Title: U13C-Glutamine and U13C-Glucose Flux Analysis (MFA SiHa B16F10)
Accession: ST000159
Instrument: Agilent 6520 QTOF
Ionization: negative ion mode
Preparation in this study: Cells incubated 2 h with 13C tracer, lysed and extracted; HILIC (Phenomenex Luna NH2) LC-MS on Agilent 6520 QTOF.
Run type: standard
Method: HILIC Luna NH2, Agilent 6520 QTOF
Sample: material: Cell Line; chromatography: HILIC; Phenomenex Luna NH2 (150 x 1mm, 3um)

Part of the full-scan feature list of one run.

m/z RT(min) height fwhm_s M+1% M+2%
442.141 33.46 1.0e3 5 - -
277.125 33.48 1.6e3 10 - -
210.933 33.49 2.0e3 22 - -
352.859 33.49 1.3e3 17 - -
361.186 33.49 1.2e3 14 - -
738.599 33.49 9.7e2 39 - -
234.924 33.51 1.9e3 96 - -
443.130 33.51 1.1e3 6 - -
334.146 33.53 2.4e3 68 - -
264.009 33.53 1.3e3 33 - -
120.032 33.53 1.2e3 15 - -
194.911 33.54 2.4e3 32 - -
465.155 33.54 1.8e3 6 - -
212.078 33.54 1.1e3 9 - -
248.044 33.54 1.1e3 5 - -
173.078 33.58 9.7e2 23 - -
265.008 33.59 1.0e3 35 - -
273.100 33.59 9.8e2 38 - -
209.070 33.61 2.5e3 146 - -
293.114 33.61 9.8e2 47 - -
274.054 33.63 2.0e3 120 - -
351.097 33.64 1.6e3 39 - -
276.102 33.64 1.3e3 14 - -
327.027 33.66 1.9e3 74 - -
266.152 33.66 1.2e3 28 - -
737.594 33.68 1.8e3 56 - -
393.291 33.68 1.4e3 84 - -
366.158 33.68 1.0e3 58 - -
173.078 33.68 9.8e2 46 - -
390.312 33.69 1.0e3 37 - -
263.103 33.71 1.6e3 39 - -
377.184 33.71 1.1e3 37 - -
212.082 33.73 1.3e3 16 - -
262.075 33.74 1.2e3 19 - -
465.155 33.76 1.9e3 23 - -
365.113 33.76 1.1e3 6 - -
337.901 33.78 1.1e3 47 - -
286.049 33.78 1.1e3 40 - -
263.107 33.79 1.7e3 8 - -
348.151 33.79 1.1e3 20 - -
